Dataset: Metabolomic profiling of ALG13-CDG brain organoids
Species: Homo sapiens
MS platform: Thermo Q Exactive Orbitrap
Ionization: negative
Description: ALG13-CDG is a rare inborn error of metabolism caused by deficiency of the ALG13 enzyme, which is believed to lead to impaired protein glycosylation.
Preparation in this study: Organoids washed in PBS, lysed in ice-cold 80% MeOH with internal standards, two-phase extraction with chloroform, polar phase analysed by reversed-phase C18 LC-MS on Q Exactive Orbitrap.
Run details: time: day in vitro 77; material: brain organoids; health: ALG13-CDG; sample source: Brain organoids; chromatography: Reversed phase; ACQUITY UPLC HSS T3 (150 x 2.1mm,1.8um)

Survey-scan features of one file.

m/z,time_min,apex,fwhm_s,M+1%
96.970,8.52,3.4e7,4,-
96.970,8.55,1.2e8,2,-
141.017,8.55,3.0e7,2,-
96.970,8.57,2.0e8,2,-
176.936,8.57,1.9e7,2,-
96.970,8.58,2.7e8,2,-
96.970,8.59,3.1e8,2,-
96.970,8.62,4.7e8,2,0
96.970,8.63,4.1e8,3,0
194.947,8.63,1.8e8,6,0
176.936,8.63,8.4e7,4,0
292.923,8.63,6.2e7,6,0
96.970,8.64,4.3e8,2,0
78.959,8.65,6.2e7,5,-
96.970,8.66,4.2e8,3,0
78.959,8.67,4.2e7,3,-
116.929,8.67,1.8e7,3,-
134.895,8.71,1.1e8,3,0
78.959,8.71,3.2e7,10,-
134.895,8.73,9.5e7,2,0
132.946,8.73,4.9e7,6,-
134.895,8.75,1.0e8,8,-
132.946,8.77,4.2e7,9,-
70.946,8.77,2.1e7,3,-
72.943,8.79,1.9e7,3,-
96.970,8.80,9.2e7,4,-
70.946,8.81,2.1e7,2,-
259.022,8.82,2.7e7,20,7
72.943,8.82,2.1e7,3,-
96.970,8.83,6.7e7,4,-
70.946,8.83,2.2e7,5,-
72.943,8.84,2.0e7,3,-
134.895,8.87,4.6e7,5,-
96.970,8.88,4.7e7,3,-
70.946,8.92,2.2e7,5,-
96.970,8.94,3.9e7,5,-
72.943,8.94,2.0e7,8,-
70.946,8.97,1.9e7,2,-
89.025,8.99,7.2e7,2,-
89.025,9.00,1.5e8,2,10
